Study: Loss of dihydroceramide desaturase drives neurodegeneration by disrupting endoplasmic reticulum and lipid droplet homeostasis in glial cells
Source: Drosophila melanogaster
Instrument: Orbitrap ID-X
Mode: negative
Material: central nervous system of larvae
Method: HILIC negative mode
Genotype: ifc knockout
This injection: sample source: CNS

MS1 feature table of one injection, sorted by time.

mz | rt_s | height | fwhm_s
111.056 | 426 | 2.4e3 | 23
120.057 | 426 | 2.3e3 | 11
159.965 | 426 | 2.1e3 | 34
85.004 | 426 | 2.0e3 | 13
534.807 | 426 | 2.0e3 | 23
116.035 | 428 | 2.4e4 | 15
85.029 | 428 | 3.4e3 | 19
172.958 | 428 | 2.4e3 | 23
81.046 | 428 | 2.2e3 | 30
133.040 | 430 | 3.2e3 | 21
115.040 | 430 | 2.5e3 | 23
112.004 | 430 | 2.5e3 | 17
259.018 | 432 | 1.3e4 | 8
357.000 | 432 | 1.2e4 | 10
524.001 | 432 | 9.1e3 | 11
346.056 | 432 | 4.5e3 | 10
138.031 | 432 | 3.8e3 | 27
621.979 | 432 | 3.3e3 | 10
454.977 | 432 | 2.8e3 | 13
105.046 | 432 | 2.5e3 | 11
100.040 | 432 | 2.5e3 | 19
174.041 | 432 | 2.4e3 | 17
274.873 | 432 | 2.1e3 | 23
258.002 | 432 | 2.0e3 | 21
269.249 | 432 | 2.0e3 | 46
643.961 | 432 | 1.8e3 | 10
116.928 | 434 | 1.6e4 | 19
260.026 | 434 | 6.0e3 | 10
142.051 | 434 | 4.2e3 | 10
94.030 | 434 | 3.0e3 | 11
314.881 | 434 | 2.9e3 | 27
144.020 | 434 | 2.8e3 | 19
85.004 | 434 | 2.3e3 | 8
90.971 | 434 | 2.2e3 | 27
155.046 | 434 | 2.1e3 | 23
169.098 | 434 | 1.8e3 | 19
96.977 | 436 | 4.0e3 | 11
103.015 | 436 | 3.2e3 | 23
154.942 | 436 | 1.8e3 | 38
73.029 | 436 | 1.8e3 | 34
88.040 | 438 | 1.0e4 | 48
91.029 | 438 | 5.2e3 | 13
132.020 | 438 | 5.1e3 | 27
133.041 | 438 | 4.2e3 | 27
115.051 | 438 | 2.8e3 | 33
171.103 | 438 | 2.7e3 | 34
112.004 | 438 | 2.5e3 | 8
532.842 | 438 | 1.9e3 | 27
283.259 | 440 | 5.8e3 | 27
116.025 | 440 | 5.4e3 | 42
109.041 | 440 | 4.4e3 | 48
106.041 | 440 | 4.3e3 | 19
136.051 | 440 | 3.8e3 | 57
118.951 | 440 | 3.7e3 | 29
137.035 | 440 | 3.7e3 | 21
234.914 | 440 | 3.6e3 | 25
110.025 | 440 | 3.4e3 | 38
87.045 | 440 | 3.4e3 | 13
142.041 | 440 | 3.2e3 | 29
336.887 | 440 | 3.1e3 | 27
158.036 | 440 | 3.1e3 | 34
107.934 | 440 | 2.8e3 | 15
159.965 | 440 | 2.6e3 | 15
162.031 | 440 | 2.3e3 | 23
165.030 | 440 | 2.0e3 | 27
171.139 | 440 | 2.0e3 | 38
445.054 | 442 | 2.0e4 | 10
157.052 | 442 | 9.6e3 | 25
174.947 | 442 | 8.2e3 | 33
216.928 | 442 | 8.2e3 | 63
135.045 | 442 | 6.6e3 | 40
103.040 | 442 | 6.1e3 | 247
76.970 | 442 | 5.5e3 | 17
130.051 | 442 | 4.9e3 | 96
130.041 | 442 | 4.8e3 | 44
138.031 | 442 | 4.4e3 | 15
117.019 | 442 | 4.1e3 | 19
85.029 | 442 | 3.5e3 | 12
172.958 | 442 | 3.4e3 | 8
144.020 | 442 | 3.1e3 | 10
252.924 | 442 | 2.5e3 | 21
146.036 | 442 | 2.4e3 | 8
154.947 | 442 | 2.3e3 | 25
161.045 | 442 | 2.1e3 | 25
156.056 | 442 | 2.1e3 | 25
356.862 | 442 | 2.1e3 | 19
195.905 | 442 | 2.0e3 | 11
434.865 | 442 | 1.9e3 | 25
289.033 | 443 | 1.9e4 | 10
255.229 | 443 | 1.2e4 | 15
97.040 | 443 | 5.6e3 | 13
96.009 | 443 | 4.9e3 | 71
99.926 | 443 | 4.5e3 | 19
170.997 | 443 | 4.2e3 | 48
141.030 | 443 | 4.1e3 | 21
125.036 | 443 | 3.9e3 | 25
162.982 | 443 | 3.8e3 | 29
174.041 | 443 | 2.9e3 | 11
94.030 | 443 | 2.7e3 | 23
112.040 | 443 | 2.6e3 | 21
378.981 | 443 | 2.5e3 | 10
139.051 | 443 | 2.5e3 | 19
144.057 | 443 | 2.4e3 | 17
85.004 | 443 | 2.2e3 | 19
163.025 | 443 | 2.1e3 | 10
87.003 | 443 | 1.9e3 | 51
89.024 | 445 | 1.8e4 | 19
102.056 | 445 | 5.5e3 | 166
142.051 | 445 | 5.2e3 | 21
116.927 | 445 | 4.8e3 | 8
91.040 | 445 | 4.6e3 | 38
180.952 | 445 | 3.2e3 | 34
118.041 | 445 | 3.0e3 | 31
266.088 | 445 | 2.8e3 | 8
259.016 | 445 | 2.8e3 | 8
276.895 | 445 | 2.5e3 | 31
272.883 | 445 | 2.5e3 | 33
143.036 | 445 | 2.4e3 | 23
260.125 | 445 | 2.2e3 | 8
157.087 | 445 | 2.0e3 | 11
150.056 | 445 | 2.0e3 | 50
127.897 | 445 | 1.9e3 | 31
144.066 | 445 | 1.8e3 | 19
221.060 | 447 | 3.8e3 | 10
117.929 | 447 | 2.9e3 | 40
123.056 | 447 | 2.8e3 | 19
132.057 | 447 | 2.7e3 | 36
105.046 | 447 | 2.5e3 | 25
153.030 | 447 | 2.1e3 | 33
162.031 | 447 | 2.0e3 | 10
194.906 | 449 | 1.7e4 | 36
74.024 | 449 | 6.2e3 | 44
99.926 | 449 | 6.1e3 | 13
83.024 | 449 | 5.9e3 | 10
120.057 | 449 | 3.6e3 | 21
155.046 | 449 | 3.3e3 | 19
112.040 | 449 | 3.2e3 | 11
154.947 | 449 | 3.2e3 | 36
195.906 | 449 | 2.5e3 | 27
81.046 | 449 | 2.5e3 | 46
159.965 | 449 | 2.0e3 | 21
118.998 | 449 | 1.9e3 | 15
149.009 | 449 | 1.8e3 | 15
116.034 | 451 | 6.5e3 | 21
90.971 | 451 | 3.5e3 | 23
129.030 | 451 | 2.0e3 | 34
93.001 | 453 | 2.2e4 | 241
156.946 | 453 | 9.4e3 | 61
173.009 | 453 | 6.1e3 | 8
138.031 | 453 | 5.0e3 | 10
157.123 | 453 | 5.0e3 | 44
144.975 | 453 | 4.7e3 | 21
154.026 | 453 | 3.5e3 | 31
164.072 | 453 | 3.5e3 | 36
85.029 | 453 | 3.2e3 | 11
136.040 | 453 | 3.1e3 | 73
112.004 | 453 | 2.6e3 | 21
158.944 | 453 | 2.3e3 | 31
72.993 | 453 | 1.8e3 | 31
117.046 | 453 | 1.8e3 | 23
362.051 | 455 | 1.4e4 | 8
134.047 | 455 | 1.3e4 | 136
160.025 | 455 | 1.2e4 | 40
80.965 | 455 | 1.0e4 | 15
147.030 | 455 | 6.0e3 | 50
173.494 | 455 | 4.8e3 | 21
172.958 | 455 | 4.1e3 | 15
124.040 | 455 | 3.5e3 | 40
110.025 | 455 | 3.4e3 | 15
107.934 | 455 | 3.2e3 | 8
148.051 | 455 | 3.0e3 | 57
108.020 | 455 | 2.9e3 | 31
144.020 | 455 | 2.9e3 | 13
115.051 | 455 | 2.5e3 | 32
174.040 | 455 | 2.4e3 | 11
154.965 | 455 | 2.3e3 | 15
283.257 | 455 | 2.2e3 | 59
155.036 | 455 | 2.1e3 | 25
143.071 | 455 | 2.1e3 | 36
198.918 | 455 | 2.0e3 | 17
238.911 | 455 | 2.0e3 | 42
162.067 | 455 | 1.9e3 | 25
146.036 | 455 | 1.9e3 | 17
260.892 | 455 | 1.9e3 | 13
184.002 | 457 | 1.4e4 | 10
255.229 | 457 | 1.1e4 | 8
96.959 | 457 | 1.1e4 | 6
107.025 | 457 | 5.6e3 | 76
129.019 | 457 | 4.1e3 | 13
106.041 | 457 | 4.0e3 | 21
144.057 | 457 | 3.1e3 | 17
162.031 | 457 | 3.0e3 | 8
235.954 | 457 | 2.7e3 | 13
130.931 | 457 | 2.7e3 | 15
139.051 | 457 | 2.5e3 | 8
136.962 | 457 | 2.5e3 | 48
127.015 | 457 | 2.4e3 | 15
156.041 | 457 | 2.3e3 | 21
123.056 | 457 | 2.3e3 | 15
150.056 | 457 | 2.2e3 | 61
107.050 | 457 | 2.1e3 | 27
87.003 | 457 | 2.1e3 | 13
110.036 | 457 | 2.0e3 | 52
73.029 | 457 | 2.0e3 | 17
157.052 | 459 | 1.0e4 | 17
159.031 | 459 | 5.3e3 | 27
111.056 | 459 | 3.1e3 | 29
162.982 | 459 | 3.1e3 | 8
122.025 | 459 | 2.3e3 | 40
85.004 | 459 | 2.2e3 | 17
103.999 | 459 | 1.8e3 | 13
88.040 | 461 | 1.0e4 | 19
102.020 | 461 | 4.4e3 | 48
138.970 | 461 | 4.4e3 | 11
123.946 | 461 | 4.2e3 | 11
143.915 | 461 | 2.3e3 | 40
146.025 | 461 | 1.9e3 | 52
141.030 | 463 | 4.2e3 | 21
107.934 | 463 | 2.8e3 | 8
103.015 | 463 | 2.4e3 | 19
476.959 | 463 | 2.1e3 | 10
123.020 | 463 | 1.9e3 | 73
74.991 | 463 | 1.8e3 | 55
185.082 | 463 | 1.8e3 | 42
356.999 | 465 | 8.5e3 | 10
519.053 | 465 | 8.2e3 | 6
88.987 | 465 | 8.1e3 | 6
356.990 | 465 | 5.5e3 | 10
378.982 | 465 | 4.8e3 | 11
173.495 | 465 | 4.5e3 | 17
137.035 | 465 | 4.2e3 | 31
171.103 | 465 | 3.0e3 | 29
86.025 | 465 | 2.8e3 | 42
199.001 | 465 | 2.3e3 | 8
103.999 | 465 | 1.8e3 | 13
78.959 | 466 | 2.4e4 | 8
105.046 | 466 | 2.5e3 | 38
127.897 | 466 | 2.2e3 | 27
129.038 | 466 | 1.9e3 | 38
159.031 | 468 | 5.7e3 | 10
138.031 | 468 | 4.6e3 | 17
157.123 | 468 | 4.4e3 | 10
100.040 | 468 | 3.0e3 | 13
112.004 | 468 | 2.2e3 | 17
118.951 | 468 | 2.0e3 | 10
187.097 | 468 | 2.0e3 | 44
255.229 | 470 | 1.1e4 | 36
126.903 | 470 | 9.7e3 | 19
74.024 | 470 | 6.7e3 | 11
142.051 | 470 | 4.9e3 | 31
402.995 | 470 | 4.7e3 | 10
144.975 | 470 | 4.6e3 | 8
186.965 | 470 | 4.2e3 | 15
85.029 | 470 | 3.5e3 | 19
129.019 | 470 | 3.3e3 | 23
118.041 | 470 | 3.3e3 | 29
262.953 | 470 | 3.2e3 | 11
111.056 | 470 | 3.1e3 | 10
162.982 | 470 | 3.1e3 | 15
87.045 | 470 | 3.1e3 | 21
142.041 | 470 | 3.0e3 | 13
139.051 | 470 | 2.9e3 | 15
127.051 | 470 | 2.9e3 | 17
116.934 | 470 | 2.7e3 | 8
115.040 | 470 | 2.6e3 | 34
171.910 | 470 | 2.5e3 | 17
210.972 | 470 | 2.5e3 | 13
156.057 | 470 | 2.5e3 | 32
169.098 | 470 | 2.4e3 | 32
123.056 | 470 | 2.3e3 | 8
171.139 | 470 | 2.2e3 | 15
137.940 | 470 | 2.0e3 | 34
244.021 | 470 | 2.0e3 | 11
288.950 | 470 | 1.8e3 | 11
80.965 | 472 | 9.3e3 | 260
130.931 | 472 | 3.0e3 | 25
172.958 | 472 | 3.0e3 | 17
108.020 | 472 | 2.7e3 | 15
116.928 | 474 | 1.8e4 | 11
135.945 | 474 | 4.5e3 | 31
157.123 | 474 | 4.3e3 | 17
118.941 | 474 | 4.2e3 | 23
262.963 | 474 | 3.5e3 | 15
122.025 | 474 | 2.2e3 | 11
143.108 | 474 | 2.1e3 | 34
151.051 | 474 | 1.9e3 | 48
158.047 | 474 | 1.8e3 | 13
99.926 | 476 | 6.9e3 | 21
94.013 | 476 | 4.3e3 | 34
216.919 | 476 | 3.2e3 | 13
174.937 | 478 | 9.9e3 | 8
100.040 | 478 | 2.4e3 | 27
203.104 | 478 | 2.2e3 | 8
158.934 | 478 | 2.1e3 | 11
118.942 | 480 | 1.3e4 | 11
216.910 | 480 | 1.3e4 | 10
196.923 | 480 | 1.1e4 | 8
98.955 | 480 | 1.0e4 | 8
97.959 | 480 | 5.5e3 | 10
107.934 | 480 | 2.8e3 | 8
252.915 | 480 | 2.7e3 | 8
120.056 | 480 | 2.6e3 | 11
107.050 | 480 | 2.4e3 | 33
95.952 | 480 | 2.2e3 | 11
93.001 | 482 | 2.3e4 | 23
194.937 | 482 | 9.8e3 | 11
351.039 | 482 | 6.0e3 | 10
98.965 | 482 | 5.8e3 | 11
173.494 | 482 | 4.5e3 | 34
270.926 | 482 | 2.7e3 | 11
94.030 | 482 | 2.4e3 | 11
81.046 | 482 | 2.3e3 | 11
505.991 | 484 | 1.0e4 | 11
527.960 | 484 | 4.3e3 | 13
274.981 | 484 | 3.4e3 | 10
184.982 | 484 | 3.2e3 | 27
108.020 | 484 | 2.5e3 | 10
284.911 | 484 | 2.2e3 | 10
112.004 | 484 | 2.0e3 | 13
105.019 | 484 | 1.8e3 | 17
226.942 | 486 | 6.1e3 | 12
370.979 | 486 | 4.5e3 | 11
160.025 | 486 | 3.3e3 | 8
115.040 | 486 | 3.1e3 | 12
304.935 | 486 | 2.2e3 | 11
426.023 | 486 | 2.1e3 | 17
73.029 | 486 | 2.1e3 | 33
275.053 | 487 | 3.6e3 | 11
107.934 | 487 | 3.0e3 | 8
87.045 | 487 | 2.9e3 | 19
142.041 | 487 | 2.7e3 | 10
123.056 | 487 | 2.2e3 | 17
108.045 | 487 | 1.9e3 | 27
282.963 | 487 | 1.9e3 | 10
118.918 | 487 | 1.8e3 | 21
156.041 | 487 | 1.8e3 | 27
156.946 | 489 | 1.0e4 | 34
130.041 | 489 | 5.0e3 | 86
125.035 | 489 | 4.0e3 | 10
158.036 | 489 | 3.2e3 | 17
172.957 | 489 | 3.1e3 | 12
242.115 | 489 | 3.0e3 | 8
402.012 | 489 | 3.0e3 | 8
260.125 | 489 | 2.7e3 | 10
98.967 | 489 | 2.7e3 | 23
269.212 | 489 | 2.4e3 | 115
122.025 | 489 | 2.2e3 | 19
158.082 | 489 | 2.1e3 | 40
132.056 | 489 | 2.0e3 | 10
101.036 | 489 | 1.8e3 | 38
206.968 | 491 | 4.9e3 | 21
133.041 | 491 | 4.4e3 | 10
136.051 | 491 | 4.0e3 | 19
164.072 | 491 | 3.6e3 | 27
162.031 | 491 | 3.5e3 | 13
136.040 | 491 | 2.9e3 | 15
171.102 | 491 | 2.8e3 | 15
103.015 | 491 | 2.4e3 | 19
304.945 | 491 | 2.4e3 | 15
115.051 | 491 | 2.3e3 | 15
94.993 | 491 | 2.0e3 | 31
89.024 | 493 | 1.9e4 | 34
135.045 | 493 | 8.1e3 | 13
159.031 | 493 | 6.1e3 | 10
116.025 | 493 | 5.4e3 | 174
76.970 | 493 | 4.9e3 | 38
141.030 | 493 | 4.5e3 | 27
155.046 | 493 | 3.9e3 | 21
135.945 | 493 | 3.5e3 | 15
85.029 | 493 | 3.4e3 | 25
124.040 | 493 | 3.3e3 | 29
144.057 | 493 | 3.0e3 | 33
166.957 | 493 | 2.9e3 | 15
174.947 | 493 | 2.5e3 | 29
199.170 | 493 | 2.4e3 | 92
156.057 | 493 | 2.2e3 | 105
157.123 | 495 | 5.1e3 | 21
109.041 | 495 | 5.0e3 | 63
94.013 | 495 | 4.2e3 | 17
91.021 | 495 | 3.8e3 | 33
129.019 | 495 | 3.3e3 | 13
115.040 | 495 | 3.1e3 | 8
108.020 | 495 | 2.9e3 | 12
81.046 | 495 | 2.7e3 | 17
154.942 | 495 | 2.2e3 | 52
94.030 | 495 | 2.1e3 | 10
157.087 | 495 | 1.9e3 | 15
115.076 | 495 | 1.9e3 | 38
114.020 | 497 | 9.1e3 | 212
129.056 | 497 | 3.3e3 | 40
196.938 | 497 | 2.2e3 | 13
171.139 | 497 | 1.9e3 | 36
72.993 | 497 | 1.8e3 | 15
91.030 | 499 | 2.3e4 | 13
166.973 | 499 | 9.8e3 | 10
106.041 | 499 | 4.5e3 | 27
93.019 | 499 | 4.4e3 | 115
111.056 | 499 | 3.6e3 | 25
244.953 | 499 | 3.2e3 | 10
130.931 | 499 | 3.1e3 | 36
